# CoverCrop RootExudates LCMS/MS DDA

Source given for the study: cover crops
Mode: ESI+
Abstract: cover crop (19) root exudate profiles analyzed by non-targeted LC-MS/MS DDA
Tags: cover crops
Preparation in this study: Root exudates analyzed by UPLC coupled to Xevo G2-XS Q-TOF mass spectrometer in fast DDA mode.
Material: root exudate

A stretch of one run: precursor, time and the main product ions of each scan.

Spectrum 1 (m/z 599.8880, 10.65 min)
97.103	5
131.166	10
133.091	12
177.112	7
178.109	5
212.061	28
265.157	5
268.127	5
310.171	5
315.063	10
317.209	13
318.272	5
324.161	6
327.237	8
330.908	5
351.081	5
352.214	24
367.140	5
383.222	5
393.228	10
436.941	6
448.215	5
457.697	5
477.209	6
478.165	34
478.184	52
483.723	5
486.049	10
495.860	7
501.372	7
501.836	5
503.849	12
522.453	6
554.100	9
570.292	5
599.893	100

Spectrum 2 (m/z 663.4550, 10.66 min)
162.023	6
168.103	5
185.133	10
229.170	6
283.790	5
303.984	5
327.159	6
359.180	5
394.141	6
408.032	5
441.332	19
442.439	5
453.404	6
473.806	6
488.202	5
493.295	6
520.152	5
557.348	7
558.715	6
575.949	5
606.062	5
620.198	6
623.015	6
641.548	6
646.238	5
663.462	100

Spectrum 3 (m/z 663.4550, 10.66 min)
116.092	48
206.014	29
219.805	30
231.114	23
244.953	21
305.260	21
311.261	25
318.785	23
351.074	26
359.234	24
366.171	31
389.246	24
411.720	24
435.258	100
456.710	23
482.237	38
521.685	21
546.151	21
546.173	45
548.259	26
586.809	21
623.993	21
641.391	26
645.450	24

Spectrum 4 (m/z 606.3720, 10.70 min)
292.833	41
323.151	45
339.934	47
353.161	37
372.182	74
415.182	39
434.340	100
457.895	47
474.834	74
476.149	37
566.225	41
589.281	47
599.138	51

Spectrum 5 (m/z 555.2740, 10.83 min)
150.061	42
190.104	54
198.225	42
237.112	46
296.862	49
303.174	42
327.191	46
328.292	42
344.986	44
348.111	67
371.232	100
380.267	56
385.171	91
385.186	44
438.180	42
441.375	60
450.728	46
456.663	51
472.955	51
473.319	86
519.076	51

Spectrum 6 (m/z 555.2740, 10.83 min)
89.060	19
95.086	19
100.118	20
117.967	42
137.131	18
179.054	26
204.136	29
223.103	20
256.271	27
258.032	25
283.269	30
289.112	32
289.189	20
293.003	22
297.026	18
319.823	29
336.906	20
371.213	49
371.238	36
385.186	100
409.121	25
446.286	22
466.256	19
497.265	23
506.256	28
509.302	28
514.210	56
514.264	34
515.282	20
515.324	18
515.339	22
528.343	20
538.455	36
540.764	18

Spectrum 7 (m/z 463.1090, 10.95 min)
89.063	6
115.012	11
115.080	6
137.094	6
149.044	11
167.104	6
196.071	7
207.031	65
207.040	16
208.035	19
223.062	76
223.074	35
233.070	7
245.159	8
245.190	6
258.826	8
267.805	7
267.991	6
281.053	100
281.065	73
282.057	35
324.315	11
342.031	10
342.296	10
342.308	13
355.061	12
355.081	6
358.174	8
359.124	8
360.198	8
361.203	8
376.216	12
381.125	8
390.246	14
422.235	24
446.254	9

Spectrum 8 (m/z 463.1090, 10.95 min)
73.048	6
95.083	4
125.022	4
140.075	5
149.047	13
177.164	5
197.076	4
207.034	32
208.035	5
208.046	10
223.053	15
223.070	9
224.061	16
247.156	4
252.965	4
266.996	16
267.006	4
281.057	100
282.055	29
283.040	4
303.074	5
319.219	5
320.224	4
324.297	35
325.299	6
340.098	7
348.922	5
351.165	4
355.071	14
356.081	6
369.079	6
422.233	35
424.248	4

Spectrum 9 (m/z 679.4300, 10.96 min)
169.116	5
289.101	4
290.165	7
338.108	6
351.306	6
391.361	4
440.991	4
449.028	5
461.944	4
493.219	6
501.063	7
533.818	7
579.140	5
592.163	4
614.879	5
616.421	4
663.457	6
674.377	6
679.431	100

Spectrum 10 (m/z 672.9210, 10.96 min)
107.967	81
139.011	42
222.137	51
223.136	58
331.137	51
377.060	100
385.175	85
385.187	42
389.200	67
444.221	49
459.308	51
529.230	79
558.121	42
578.775	49
588.304	49
590.848	65
597.018	56
612.134	47
613.338	53
633.422	42
633.445	72
637.249	42
646.070	47
655.359	77

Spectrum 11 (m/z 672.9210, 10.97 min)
97.068	36
133.060	48
169.139	38
187.038	94
364.236	64
367.212	36
380.360	36
388.165	40
444.220	40
445.129	44
501.396	42
506.115	42
517.345	48
547.158	36
578.294	38
585.245	52
588.147	40
605.462	48
609.334	58
614.327	46
627.372	38
646.298	36
665.867	100

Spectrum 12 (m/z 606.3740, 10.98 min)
107.089	18
231.069	23
239.107	15
259.298	22
290.759	15
290.950	15
305.256	20
329.156	17
394.282	18
421.150	17
438.251	17
461.276	17
483.151	15
533.166	28
539.325	18
565.188	21
565.301	15
573.325	22
606.368	100

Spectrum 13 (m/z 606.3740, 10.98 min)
169.032	53
254.877	68
345.277	100
364.957	47
372.172	58
426.851	92
446.315	61
462.070	47
482.159	47
488.228	47
504.455	47
560.190	53
564.130	74
583.020	63

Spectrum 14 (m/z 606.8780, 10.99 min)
100.111	100
104.105	47
133.098	61
188.145	53
245.076	79
264.269	68
301.182	58
335.730	55
385.186	61
405.097	50
417.471	55
427.272	55
461.397	58
506.313	63
515.865	53
530.411	53
588.031	50

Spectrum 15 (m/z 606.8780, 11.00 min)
90.977	30
195.062	30
195.117	30
223.034	33
226.250	41
231.170	38
305.240	31
334.991	41
388.089	30
406.338	44
409.660	61
419.033	33
421.331	49
439.813	43
485.171	67
488.210	30
489.199	30
523.073	100
523.166	31
547.069	33
548.275	30
561.463	38
567.120	34
567.247	31
590.475	30

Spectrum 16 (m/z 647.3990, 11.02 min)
59.050	53
177.048	44
203.066	36
294.154	47
303.088	44
333.036	51
374.065	100
392.206	33
483.211	36
489.204	42
506.328	36
532.212	33
563.201	36
564.123	45
573.189	33
573.288	44
579.352	60
585.388	33
585.413	49
592.346	38
608.147	40

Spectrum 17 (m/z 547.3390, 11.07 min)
151.113	41
195.100	37
227.992	34
275.190	39
277.181	36
285.236	39
299.131	39
303.354	59
305.244	37
339.160	80
340.093	36
353.135	41
356.905	36
358.226	43
373.154	36
379.192	36
403.323	46
432.306	32
444.194	34
445.222	100
446.206	73
448.337	36
452.283	45
466.219	34
489.110	43
489.217	52
512.302	32

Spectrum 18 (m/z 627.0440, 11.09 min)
147.105	26
289.185	31
328.218	26
331.152	40
347.114	26
351.206	100
365.193	28
444.211	28
460.235	29
464.914	26
488.208	59
514.189	31
541.085	28
543.143	29
545.099	28
564.153	35
591.378	35
593.834	28
627.050	35

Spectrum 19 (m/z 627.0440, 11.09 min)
133.086	33
177.118	36
243.946	55
269.097	38
315.215	45
349.184	38
363.208	36
385.200	33
390.215	69
392.307	64
399.988	33
456.930	47
467.308	36
469.289	33
470.065	49
482.293	33
488.197	33
563.419	36
581.333	100
586.183	33

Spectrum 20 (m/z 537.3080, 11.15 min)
89.064	72
103.984	56
142.029	100
181.118	97
239.063	69
249.870	56
256.942	94
260.177	62
281.049	72
305.149	72
324.792	59
335.231	56
367.201	56
375.234	62
401.149	66
419.242	62
456.974	66
467.297	100
469.141	56
493.264	69
494.274	56
497.286	78
504.748	97
519.318	62
519.508	69
520.319	78
537.306	75

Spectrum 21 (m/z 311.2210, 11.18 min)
79.060	5
102.049	4
102.089	8
102.096	5
103.056	4
105.068	4
106.955	5
114.065	6
135.049	21
144.132	4
149.038	6
153.077	5
158.146	8
171.069	5
184.087	6
185.026	5
191.123	5
198.133	12
207.067	4
215.147	5
219.115	5
229.088	4
230.153	5
270.278	100
271.280	7
271.290	9
283.132	5
283.141	7
287.110	6
311.220	5

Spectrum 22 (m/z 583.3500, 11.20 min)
131.104	20
146.042	22
152.117	31
164.932	21
254.841	36
261.106	31
303.229	31
330.059	19
336.171	23
371.221	19
382.219	20
461.892	100
474.455	20
502.155	26
519.271	22
521.360	25

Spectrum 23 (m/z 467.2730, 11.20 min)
91.072	4
133.094	7
135.044	7
137.132	5
167.035	4
177.121	6
183.100	5
184.213	4
205.003	16
215.850	4
218.191	5
240.034	4
259.070	6
262.847	5
350.844	4
380.200	6
385.154	8
385.178	100
386.179	9
423.326	4
426.207	7
426.230	5
427.172	4
427.206	4
431.265	5

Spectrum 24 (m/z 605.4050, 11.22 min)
208.171	43
212.085	50
277.223	100
327.095	57
345.044	43
347.218	43
387.181	79
410.299	93
425.255	45
441.300	74
487.297	48
489.310	83
491.171	57
535.321	43
559.431	55
583.017	43
594.949	60

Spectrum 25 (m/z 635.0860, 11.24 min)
145.122	36
159.117	29
213.070	29
414.082	38
416.299	29
454.776	91
503.318	30
548.226	27
554.979	36
571.238	35
578.892	29
589.182	55
599.409	100
607.339	33
608.375	53
618.576	53
635.091	29

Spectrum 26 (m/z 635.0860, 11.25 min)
64.979	42
272.120	50
329.150	50
336.739	37
367.280	48
402.765	67
442.115	40
442.807	37
443.130	42
453.164	100
464.039	37
466.889	38
473.224	35
511.172	71
544.099	46
559.646	79
595.269	60
595.363	35

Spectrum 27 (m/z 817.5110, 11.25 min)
200.202	8
437.222	22
521.991	10
546.811	5
579.257	5
589.536	5
609.065	6
674.307	6
685.474	6
693.239	6
696.497	6
702.331	9
737.469	6
737.507	12
738.029	7
743.424	5
777.681	17
817.517	100

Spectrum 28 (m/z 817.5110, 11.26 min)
175.144	8
190.005	7
402.260	10
444.758	11
602.333	16
695.926	9
735.957	7
771.059	7
777.976	7
817.517	100

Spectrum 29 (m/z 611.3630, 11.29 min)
168.060	39
184.167	32
223.116	50
247.000	27
276.201	48
299.232	50
308.858	47
327.103	44
327.238	33
357.062	27
385.160	27
385.181	100
394.316	44
401.189	50
406.020	38
459.108	38
492.320	33
519.314	50
527.630	44
551.822	29
555.410	27
564.369	36
570.011	50

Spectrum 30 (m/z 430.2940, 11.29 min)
135.081	20
158.957	20
186.060	22
189.070	21
191.021	20
245.145	20
265.198	23
273.116	20
283.267	20
346.130	21
348.205	31
374.231	100
386.263	26
389.180	20
389.197	53
412.305	36
412.333	34
430.290	25

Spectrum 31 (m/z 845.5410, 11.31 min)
131.073	8
273.983	7
486.918	23
562.371	6
590.768	6
700.395	6
708.359	8
719.174	7
728.230	6
732.585	8
767.879	8
810.326	6
819.029	5
823.294	5
845.537	100

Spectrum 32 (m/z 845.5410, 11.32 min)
213.108	8
347.239	5
362.937	7
457.242	5
644.251	5
670.654	28
685.449	6
763.937	4
777.422	5
805.873	5
816.476	8
845.535	100

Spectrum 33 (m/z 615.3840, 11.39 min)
124.082	32
145.059	20
155.143	19
212.229	20
243.811	33
268.860	34
336.193	19
347.153	19
347.668	27
355.057	22
369.235	100
385.258	20
398.345	19
446.793	19
487.135	19
488.319	45
494.159	19
510.382	22
514.407	22
530.161	22
531.264	19
569.069	19
596.409	27
615.384	67

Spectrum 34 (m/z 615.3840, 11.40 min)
133.083	43
140.106	85
157.105	87
177.119	39
178.113	100
208.136	63
286.968	43
362.112	78
421.673	46
438.088	50
453.097	39
453.210	43
459.840	52
485.373	43
512.767	43
514.252	41
514.735	96
551.871	67
575.389	39
579.818	48
585.817	39

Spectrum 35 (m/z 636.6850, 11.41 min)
256.187	78
273.255	67
275.868	81
308.941	89
335.208	100
387.246	50
414.317	72
455.195	56
507.242	53
562.374	53
570.320	53
596.299	50
601.307	58
609.372	58
622.865	61
629.488	67

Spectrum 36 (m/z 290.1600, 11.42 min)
83.060	33
97.051	38
121.066	40
125.064	38
134.102	83
138.969	40
165.090	38
168.972	37
192.149	35
208.115	100
218.100	42
221.119	35
234.131	38
235.137	32
235.205	38
243.117	43
246.133	43
247.111	32
248.153	30
249.106	33
275.131	33
290.164	38

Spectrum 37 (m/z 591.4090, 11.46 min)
71.101	1
83.088	1
89.902	1
149.092	1
149.133	1
172.071	2
175.111	1
176.152	1
213.905	1
226.866	1
254.936	2
271.137	2
356.162	3
371.189	2
381.139	1
403.981	1
411.362	100
411.380	16
412.078	1
412.371	35
413.368	3
425.292	1
429.363	2
429.375	4
429.398	1
430.384	3
458.400	1
492.125	1
502.208	2
513.815	1
545.416	1
551.447	2
556.212	2
568.681	2
574.349	2

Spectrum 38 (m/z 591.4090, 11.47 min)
80.943	4
127.034	5
133.086	4
157.099	10
196.126	4
239.211	4
261.216	7
337.973	4
343.227	7
359.270	8
383.394	6
411.358	86
411.372	100
412.364	56
430.324	5
436.277	4
466.980	4
496.868	10
530.049	6
550.243	8
552.378	7

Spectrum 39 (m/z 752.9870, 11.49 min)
279.177	6
329.368	5
392.822	5
407.356	4
477.409	4
492.188	8
523.763	6
548.337	5
617.746	5
671.022	9
695.243	5
708.427	4
752.989	100

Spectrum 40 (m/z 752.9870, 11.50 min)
133.082	7
210.114	9
229.041	9
299.051	8
405.197	19
424.821	8
460.370	7
468.279	7
520.700	12
538.147	7
550.839	7
552.858	7
586.115	9
590.398	7
696.236	7
712.372	7
724.454	8
752.991	100
